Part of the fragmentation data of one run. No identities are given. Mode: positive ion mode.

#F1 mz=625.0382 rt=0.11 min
623.030 | 34 / 622.028 | 100 / 558.016 | 6 / 540.005 | 15 / 477.988 | 7 / 475.993 | 4 / 393.971 | 4

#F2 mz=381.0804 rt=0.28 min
381.078 | 100 / 379.162 | 23 / 274.097 | 27 / 238.072 | 21 / 219.079 | 14 / 219.030 | 13 / 200.130 | 17 / 199.115 | 15 / 192.065 | 24 / 190.102 | 17 / 185.075 | 14 / 175.091 | 14 / 172.058 | 16 / 146.081 | 15 / 142.050 | 18 / 111.046 | 14 / 109.077 | 33 / 86.061 | 14

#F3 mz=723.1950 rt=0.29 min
383.078 | 11 / 382.082 | 15 / 381.079 | 100

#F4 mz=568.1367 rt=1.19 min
475.095 | 12 / 421.085 | 28 / 318.056 | 12 / 271.017 | 11 / 245.059 | 43 / 243.045 | 38 / 235.022 | 17 / 232.044 | 17 / 231.042 | 79 / 215.049 | 17 / 211.019 | 12 / 179.029 | 14 / 177.032 | 100 / 142.030 | 18 / 140.016 | 20 / 136.039 | 12 / 131.047 | 13 / 130.048 | 32

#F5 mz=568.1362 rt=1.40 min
550.141 | 19 / 475.090 | 16 / 310.145 | 16 / 306.078 | 14 / 288.062 | 30 / 271.023 | 15 / 245.058 | 20 / 244.052 | 16 / 243.044 | 42 / 235.020 | 30 / 231.044 | 65 / 211.070 | 17 / 178.034 | 22 / 177.034 | 100 / 170.030 | 45 / 142.031 | 20 / 131.049 | 30 / 130.048 | 25

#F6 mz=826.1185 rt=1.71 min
623.028 | 12 / 622.028 | 100 / 205.098 | 19 / 189.072 | 6 / 188.071 | 37

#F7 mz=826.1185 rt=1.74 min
623.032 | 18 / 622.027 | 100 / 205.097 | 18 / 189.074 | 5 / 188.071 | 40

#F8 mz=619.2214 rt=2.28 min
558.014 | 26 / 541.007 | 6 / 540.005 | 65 / 477.987 | 27 / 475.993 | 19 / 457.981 | 5 / 455.986 | 14 / 415.973 | 9 / 413.976 | 15 / 393.971 | 17 / 353.952 | 5 / 351.957 | 6 / 331.953 | 9 / 322.109 | 16 / 321.105 | 100 / 289.946 | 5 / 269.938 | 5 / 261.083 | 16

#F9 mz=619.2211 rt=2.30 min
558.016 | 23 / 540.005 | 67 / 477.988 | 29 / 475.991 | 12 / 457.982 | 5 / 455.987 | 16 / 415.971 | 9 / 413.977 | 12 / 393.972 | 14 / 373.963 | 5 / 353.955 | 4 / 351.957 | 6 / 331.954 | 9 / 322.108 | 11 / 321.105 | 100 / 289.942 | 7 / 261.084 | 18

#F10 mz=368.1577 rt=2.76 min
366.139 | 11 / 353.106 | 9 / 351.145 | 12 / 350.148 | 11 / 324.165 | 11 / 309.109 | 23 / 279.124 | 9 / 265.115 | 38 / 238.090 | 11 / 221.110 | 10 / 219.124 | 10 / 217.132 | 10 / 208.069 | 10 / 205.131 | 13 / 181.093 | 10 / 179.082 | 100 / 108.043 | 9 / 84.091 | 12

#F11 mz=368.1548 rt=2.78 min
368.153 | 14 / 366.174 | 14 / 351.125 | 14 / 333.211 | 11 / 324.173 | 12 / 309.105 | 60 / 285.063 | 11 / 265.115 | 26 / 241.141 | 10 / 237.086 | 23 / 204.066 | 11 / 179.081 | 100 / 176.066 | 10 / 164.071 | 13 / 125.114 | 11 / 123.099 | 12 / 114.103 | 17 / 97.090 | 10

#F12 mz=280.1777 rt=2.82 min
221.129 | 62 / 219.075 | 33 / 204.121 | 19 / 203.117 | 88 / 192.110 | 24 / 190.108 | 29 / 175.124 | 100 / 175.090 | 18 / 174.116 | 22 / 171.060 | 20 / 162.093 | 25 / 161.112 | 18 / 159.092 | 23 / 147.094 | 22 / 136.041 | 19 / 133.075 | 23 / 132.074 | 20 / 83.066 | 18

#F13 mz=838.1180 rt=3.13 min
623.030 | 13 / 622.027 | 100 / 218.099 | 5 / 217.098 | 31 / 145.084 | 6 / 144.081 | 14

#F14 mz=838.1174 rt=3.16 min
623.028 | 13 / 622.028 | 100 / 217.097 | 27 / 144.080 | 21

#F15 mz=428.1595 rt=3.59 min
412.168 | 16 / 398.202 | 17 / 393.196 | 19 / 321.160 | 30 / 303.110 | 16 / 302.122 | 22 / 300.124 | 22 / 265.122 | 17 / 247.113 | 18 / 224.057 | 17 / 204.077 | 16 / 187.084 | 16 / 174.114 | 18 / 161.072 | 23 / 153.048 | 100 / 136.067 | 19 / 133.075 | 19 / 121.075 | 23

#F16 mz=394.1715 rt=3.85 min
394.169 | 98 / 335.125 | 100 / 334.144 | 34 / 333.147 | 39 / 289.117 | 52 / 286.120 | 29 / 247.114 | 32 / 243.109 | 31 / 238.138 | 30 / 228.088 | 29 / 218.115 | 31 / 217.098 | 31 / 205.099 | 61 / 204.068 | 30 / 175.088 | 30 / 162.087 | 36 / 132.080 | 65 / 127.038 | 30

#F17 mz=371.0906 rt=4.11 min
250.097 | 12 / 224.096 | 12 / 215.111 | 12 / 194.104 | 11 / 189.135 | 12 / 170.028 | 20 / 159.010 | 13 / 148.085 | 12 / 144.031 | 12 / 142.032 | 100 / 140.016 | 11 / 138.092 | 11 / 131.015 | 11 / 127.037 | 21 / 114.036 | 12 / 108.044 | 20 / 105.072 | 12 / 96.047 | 14

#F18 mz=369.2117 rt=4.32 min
369.208 | 32 / 310.162 | 43 / 309.190 | 46 / 292.153 | 23 / 266.175 | 34 / 251.144 | 20 / 250.142 | 100 / 233.136 | 17 / 232.135 | 32 / 223.153 | 21 / 222.149 | 53 / 220.132 | 56 / 206.153 | 40 / 176.144 | 16 / 174.127 | 20 / 148.073 | 24 / 135.065 | 31 / 121.068 | 16

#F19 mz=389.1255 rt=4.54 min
355.079 | 67 / 270.062 | 63 / 255.041 | 31 / 253.033 | 88 / 252.048 | 32 / 241.034 | 88 / 238.089 | 59 / 236.067 | 35 / 222.071 | 69 / 214.001 | 71 / 199.076 | 34 / 196.971 | 35 / 196.054 | 34 / 194.042 | 38 / 182.026 | 34 / 153.066 | 41 / 130.049 | 100 / 84.045 | 69

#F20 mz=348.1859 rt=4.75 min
310.122 | 16 / 293.185 | 22 / 254.097 | 16 / 223.113 | 18 / 222.179 | 19 / 222.113 | 97 / 196.082 | 19 / 179.088 | 19 / 173.107 | 16 / 165.054 | 14 / 147.093 | 15 / 137.058 | 20 / 134.093 | 27 / 123.043 | 100 / 120.079 | 19 / 112.111 | 20 / 108.043 | 15 / 95.050 | 24

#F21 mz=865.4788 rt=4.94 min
865.476 | 100 / 792.999 | 19 / 792.443 | 16 / 759.907 | 18 / 759.409 | 27 / 743.891 | 13 / 743.414 | 15 / 742.914 | 22 / 736.401 | 14 / 570.329 | 20 / 512.217 | 15 / 456.278 | 17 / 358.172 | 27 / 339.168 | 14 / 147.072 | 23 / 130.049 | 14 / 129.103 | 41 / 114.103 | 21

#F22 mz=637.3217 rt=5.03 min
637.317 | 100 / 485.265 | 17 / 458.289 | 17 / 457.278 | 78 / 405.164 | 17 / 351.166 | 18 / 342.224 | 20 / 294.191 | 21 / 293.183 | 94 / 291.164 | 18 / 223.110 | 28 / 222.112 | 53 / 219.149 | 63 / 194.103 | 16 / 166.083 | 18 / 163.040 | 52 / 135.043 | 20 / 97.031 | 18

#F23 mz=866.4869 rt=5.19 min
866.486 | 100 / 864.460 | 16 / 863.955 | 16 / 863.461 | 38 / 863.400 | 23 / 862.451 | 19 / 707.284 | 23 / 538.303 | 17 / 381.135 | 14 / 374.128 | 15 / 369.160 | 15 / 331.200 | 15 / 280.103 | 14 / 227.082 | 14 / 211.150 | 17 / 200.125 | 17 / 187.079 | 16 / 164.095 | 14

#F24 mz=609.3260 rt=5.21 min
609.327 | 99 / 586.228 | 11 / 566.306 | 14 / 482.235 | 16 / 454.860 | 12 / 427.276 | 11 / 388.227 | 14 / 371.195 | 21 / 323.137 | 12 / 294.192 | 19 / 293.186 | 17 / 286.116 | 11 / 277.165 | 12 / 223.118 | 25 / 222.114 | 100 / 207.149 | 14 / 120.080 | 20 / 99.095 | 11

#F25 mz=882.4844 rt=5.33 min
882.480 | 100 / 880.473 | 44 / 879.442 | 17 / 856.321 | 17 / 831.948 | 27 / 635.279 | 17 / 615.218 | 20 / 514.113 | 20 / 429.316 | 18 / 377.173 | 20 / 355.108 | 18 / 308.128 | 17 / 271.167 | 21 / 238.119 | 19 / 159.084 | 24 / 150.139 | 24 / 130.064 | 18 / 125.068 | 18

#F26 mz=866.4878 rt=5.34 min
866.488 | 100 / 864.475 | 13 / 863.491 | 2 / 863.449 | 4 / 848.298 | 2 / 840.311 | 2 / 770.527 | 2 / 703.771 | 2 / 486.225 | 2 / 411.286 | 2 / 377.155 | 3 / 357.159 | 2 / 334.105 | 2 / 240.136 | 2 / 189.135 | 2 / 177.070 | 2 / 171.112 | 2 / 110.074 | 4

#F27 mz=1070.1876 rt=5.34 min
1070.195 | 93 / 1063.170 | 35 / 1043.911 | 54 / 1004.429 | 31 / 590.496 | 31 / 564.227 | 34 / 563.218 | 88 / 448.196 | 91 / 377.161 | 65 / 349.163 | 81 / 318.141 | 33 / 261.134 | 39 / 233.128 | 34 / 175.109 | 34 / 159.091 | 84 / 130.062 | 34 / 120.082 | 38 / 110.070 | 100

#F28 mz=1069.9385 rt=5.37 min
1069.938 | 100 / 1066.186 | 16 / 1065.418 | 22 / 1051.692 | 16 / 564.226 | 25 / 563.221 | 98 / 448.193 | 22 / 378.153 | 21 / 377.155 | 67 / 349.166 | 35 / 282.114 | 20 / 240.096 | 17 / 212.106 | 17 / 209.111 | 18 / 195.076 | 17 / 159.092 | 41 / 120.076 | 16 / 110.072 | 61

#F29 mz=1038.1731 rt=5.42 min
1038.173 | 36 / 1033.405 | 12 / 1012.187 | 14 / 998.790 | 12 / 436.165 | 23 / 435.160 | 43 / 320.133 | 26 / 292.142 | 16 / 250.098 | 20 / 249.095 | 100 / 233.125 | 17 / 222.102 | 13 / 221.103 | 66 / 204.077 | 15 / 159.091 | 14 / 136.074 | 15 / 120.080 | 22 / 110.072 | 21

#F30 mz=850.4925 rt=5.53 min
850.491 | 100 / 848.469 | 2 / 751.188 | 2 / 627.678 | 1 / 466.137 | 2 / 328.174 | 2 / 315.204 | 2 / 257.098 | 1 / 227.166 | 2 / 221.097 | 3 / 167.071 | 2 / 159.089 | 2 / 137.056 | 1 / 130.068 | 2 / 127.044 | 2 / 120.077 | 3 / 105.077 | 2 / 96.082 | 2

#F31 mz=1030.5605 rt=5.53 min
1030.555 | 100 / 1026.498 | 11 / 943.671 | 9 / 801.182 | 9 / 787.832 | 11 / 671.240 | 9 / 663.223 | 11 / 639.052 | 9 / 540.104 | 9 / 484.263 | 9 / 462.752 | 10 / 414.110 | 9 / 348.993 | 10 / 347.109 | 10 / 233.135 | 8 / 226.163 | 10 / 159.116 | 13 / 123.077 | 10

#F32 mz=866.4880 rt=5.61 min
866.487 | 100 / 159.093 | 1 / 111.090 | 1

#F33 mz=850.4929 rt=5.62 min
850.492 | 100 / 848.363 | 3 / 761.995 | 2 / 436.173 | 3 / 435.163 | 4 / 340.113 | 3 / 309.158 | 2 / 249.096 | 6 / 242.149 | 3 / 221.103 | 5 / 194.111 | 3 / 176.079 | 3 / 146.105 | 3 / 138.050 | 2 / 137.075 | 2 / 130.073 | 3 / 115.054 | 3 / 98.092 | 2

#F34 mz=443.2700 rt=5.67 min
400.347 | 10 / 399.344 | 31 / 398.343 | 100

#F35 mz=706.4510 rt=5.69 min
706.450 | 100 / 704.433 | 1

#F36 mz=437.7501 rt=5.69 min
437.750 | 18 / 400.348 | 10 / 399.346 | 37 / 398.342 | 100 / 308.700 | 4 / 147.066 | 5 / 129.055 | 5 / 98.096 | 9 / 85.028 | 24

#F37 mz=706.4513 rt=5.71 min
706.450 | 100 / 704.889 | 1 / 704.428 | 3 / 687.769 | 1 / 624.837 | 1 / 622.026 | 1 / 570.885 | 1 / 561.400 | 1 / 478.109 | 1 / 398.365 | 1 / 397.163 | 1 / 320.170 | 1 / 317.683 | 1 / 236.985 | 1 / 228.159 | 1 / 216.110 | 1 / 102.110 | 1 / 98.096 | 1

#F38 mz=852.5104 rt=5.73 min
852.510 | 100 / 850.487 | 1

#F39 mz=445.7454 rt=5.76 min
445.744 | 34 / 400.343 | 12 / 399.345 | 34 / 398.341 | 100 / 396.691 | 4 / 387.197 | 4 / 273.102 | 4 / 145.052 | 4 / 129.054 | 9 / 113.060 | 5 / 98.094 | 6 / 97.029 | 4 / 85.031 | 4

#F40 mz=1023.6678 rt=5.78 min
1023.664 | 46 / 1021.471 | 38 / 1019.711 | 34 / 989.943 | 55 / 971.134 | 40 / 821.343 | 38 / 506.200 | 38 / 435.162 | 56 / 320.136 | 53 / 292.144 | 43 / 249.098 | 52 / 239.124 | 45 / 221.104 | 100 / 204.087 | 32 / 168.072 | 34 / 159.093 | 61 / 130.061 | 43 / 110.069 | 36

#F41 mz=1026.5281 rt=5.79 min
1026.525 | 100 / 1024.160 | 6 / 1023.668 | 7 / 1023.444 | 5 / 1002.319 | 6 / 972.814 | 5 / 939.930 | 7 / 767.274 | 5 / 698.715 | 5 / 660.297 | 5 / 482.715 | 5 / 261.150 | 5 / 249.103 | 13 / 221.103 | 7 / 158.119 | 5 / 155.083 | 5 / 130.061 | 5 / 120.079 | 6

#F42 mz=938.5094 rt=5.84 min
938.508 | 100 / 936.552 | 1 / 936.478 | 1 / 935.550 | 1 / 921.538 | 1 / 896.532 | 2 / 895.529 | 3 / 894.517 | 8 / 853.506 | 1 / 836.509 | 1 / 399.341 | 1 / 398.343 | 1 / 381.343 | 1 / 380.328 | 2 / 335.129 | 1 / 189.076 | 2 / 129.054 | 1 / 108.041 | 1

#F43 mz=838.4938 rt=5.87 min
838.496 | 100 / 831.936 | 7 / 795.121 | 5 / 773.167 | 5 / 756.221 | 6 / 576.706 | 5 / 560.180 | 6 / 559.291 | 6 / 493.106 | 5 / 249.090 | 5 / 221.101 | 6 / 200.110 | 5 / 193.074 | 9 / 179.126 | 5 / 174.077 | 5 / 155.153 | 5 / 148.087 | 7 / 112.084 | 5

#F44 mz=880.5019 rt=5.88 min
880.501 | 100 / 878.514 | 15 / 854.541 | 8 / 843.815 | 8 / 836.939 | 8 / 798.331 | 6 / 779.194 | 5 / 725.135 | 6 / 621.011 | 5 / 593.118 | 6 / 574.101 | 5 / 571.042 | 6 / 365.111 | 8 / 323.061 | 5 / 290.154 | 6 / 198.099 | 8 / 163.154 | 6 / 157.108 | 6

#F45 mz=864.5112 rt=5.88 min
864.508 | 100 / 862.539 | 7 / 862.494 | 9 / 785.250 | 5 / 661.161 | 4 / 653.615 | 4 / 572.916 | 4 / 565.922 | 5 / 384.225 | 4 / 342.161 | 5 / 341.015 | 4 / 334.213 | 5 / 310.121 | 4 / 257.082 | 4 / 250.104 | 4 / 249.100 | 6 / 186.992 | 4 / 83.049 | 5

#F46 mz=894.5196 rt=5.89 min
894.519 | 100 / 892.752 | 1 / 892.504 | 1 / 879.328 | 1 / 678.694 | 1 / 598.238 | 1 / 381.118 | 1

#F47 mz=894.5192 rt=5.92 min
894.520 | 100 / 892.902 | 1 / 892.500 | 1 / 892.394 | 1 / 892.119 | 1 / 886.690 | 1 / 877.119 | 1 / 873.711 | 1 / 365.160 | 1 / 314.132 | 1 / 297.194 | 1 / 283.079 | 1 / 209.126 | 1 / 205.064 | 1 / 176.095 | 1

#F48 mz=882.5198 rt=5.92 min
882.523 | 100 / 880.505 | 25 / 867.933 | 5 / 842.032 | 5 / 831.564 | 6 / 793.300 | 5 / 720.899 | 5 / 540.265 | 5 / 435.171 | 6 / 427.138 | 6 / 419.146 | 6 / 297.180 | 4 / 231.178 | 5 / 205.067 | 10 / 192.028 | 7 / 175.093 | 4 / 147.078 | 5 / 120.078 | 5

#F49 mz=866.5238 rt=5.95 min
866.524 | 100 / 864.502 | 6 / 854.612 | 1 / 851.272 | 1 / 825.417 | 1 / 794.230 | 1 / 659.224 | 1 / 546.458 | 1 / 463.886 | 1 / 391.139 | 2 / 334.679 | 1 / 268.062 | 1 / 263.101 | 1 / 249.098 | 2 / 205.146 | 1 / 160.073 | 1 / 130.101 | 1 / 110.076 | 1

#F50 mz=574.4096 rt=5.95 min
574.411 | 100 / 572.371 | 14 / 572.083 | 12 / 572.035 | 16 / 411.274 | 12 / 307.145 | 12 / 295.151 | 12 / 285.090 | 14 / 231.099 | 16 / 213.081 | 13 / 194.123 | 12 / 187.076 | 12 / 166.083 | 12 / 162.051 | 17 / 161.068 | 15 / 150.119 | 12 / 130.094 | 14 / 129.105 | 12

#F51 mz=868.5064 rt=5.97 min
868.505 | 100 / 866.524 | 24 / 866.199 | 2 / 850.929 | 2 / 825.771 | 3 / 749.914 | 2 / 644.154 | 2 / 529.601 | 2 / 357.187 | 2 / 277.169 | 3 / 263.146 | 2 / 251.120 | 2 / 232.034 | 3 / 204.176 | 4 / 159.093 | 3 / 159.066 | 3 / 132.986 | 2 / 110.066 | 2

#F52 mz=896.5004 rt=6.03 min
896.501 | 96 / 894.957 | 13 / 894.514 | 100 / 893.055 | 9 / 886.323 | 9 / 883.106 | 10 / 863.148 | 9 / 798.404 | 10 / 776.693 | 9 / 758.246 | 10 / 719.710 | 11 / 619.704 | 9 / 593.985 | 9 / 482.217 | 10 / 467.564 | 9 / 250.041 | 9 / 249.098 | 10 / 233.126 | 10

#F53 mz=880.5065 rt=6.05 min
880.504 | 100 / 860.241 | 7 / 796.338 | 6 / 777.259 | 7 / 768.354 | 5 / 727.155 | 5 / 673.070 | 5 / 633.590 | 6 / 622.059 | 7 / 547.300 | 5 / 487.739 | 6 / 410.311 | 6 / 403.301 | 5 / 373.067 | 6 / 305.853 | 6 / 301.202 | 6 / 221.135 | 5 / 216.119 | 6

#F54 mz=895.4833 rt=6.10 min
887.395 | 81 / 666.894 | 82 / 643.983 | 88 / 551.307 | 95 / 534.058 | 79 / 525.154 | 91 / 419.993 | 95 / 396.486 | 81 / 371.092 | 77 / 297.180 | 75 / 207.093 | 91 / 176.116 | 82 / 157.091 | 74 / 155.034 | 81 / 136.078 | 82 / 128.956 | 81 / 113.109 | 86 / 104.111 | 100

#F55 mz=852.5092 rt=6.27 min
852.510 | 100 / 629.253 | 9 / 628.052 | 8 / 627.170 | 8 / 622.024 | 9 / 595.071 | 8 / 582.935 | 9 / 561.758 | 9 / 546.193 | 11 / 439.259 | 8 / 413.066 | 9 / 387.025 | 9 / 337.084 | 8 / 233.065 | 8 / 221.132 | 9 / 142.102 | 9 / 137.087 | 10 / 124.038 | 12

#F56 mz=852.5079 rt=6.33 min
852.506 | 100 / 850.454 | 7 / 841.957 | 8 / 748.308 | 8 / 741.287 | 7 / 713.924 | 8 / 622.077 | 7 / 563.220 | 8 / 560.952 | 7 / 392.883 | 7 / 338.165 | 10 / 261.144 | 7 / 261.035 | 11 / 234.129 | 7 / 201.012 | 8 / 173.087 | 8 / 162.044 | 10 / 110.074 | 10

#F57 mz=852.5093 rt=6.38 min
852.507 | 100 / 830.732 | 8 / 729.934 | 8 / 573.277 | 8 / 546.848 | 8 / 491.157 | 12 / 360.093 | 9 / 342.991 | 8 / 249.101 | 13 / 246.070 | 9 / 245.057 | 9 / 232.116 | 8 / 221.114 | 8 / 186.126 | 13 / 160.075 | 15 / 136.076 | 9 / 132.992 | 11 / 117.984 | 8

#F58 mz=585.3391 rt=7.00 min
585.340 | 15 / 558.017 | 16 / 457.944 | 9 / 390.282 | 8 / 357.089 | 9 / 356.060 | 11 / 324.224 | 19 / 322.226 | 8 / 269.948 | 8 / 242.139 | 11 / 217.125 | 12 / 216.121 | 100 / 211.031 | 8 / 176.092 | 9 / 159.070 | 14 / 154.967 | 10 / 124.116 | 12 / 115.036 | 10

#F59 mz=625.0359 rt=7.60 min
623.032 | 41 / 622.028 | 100 / 558.016 | 5 / 540.005 | 14 / 477.991 | 7 / 393.969 | 4

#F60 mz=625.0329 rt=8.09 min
623.030 | 38 / 622.029 | 100 / 558.016 | 5 / 540.005 | 18 / 477.987 | 7 / 475.993 | 4 / 393.971 | 4

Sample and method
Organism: Solanum tuberosum
MS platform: maXis Impact
Strain: Atlantic
Material: potato tuber
Flesh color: White
Method: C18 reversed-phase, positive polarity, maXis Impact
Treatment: Chips
Data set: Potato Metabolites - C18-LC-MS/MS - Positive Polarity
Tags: Potato metabolites
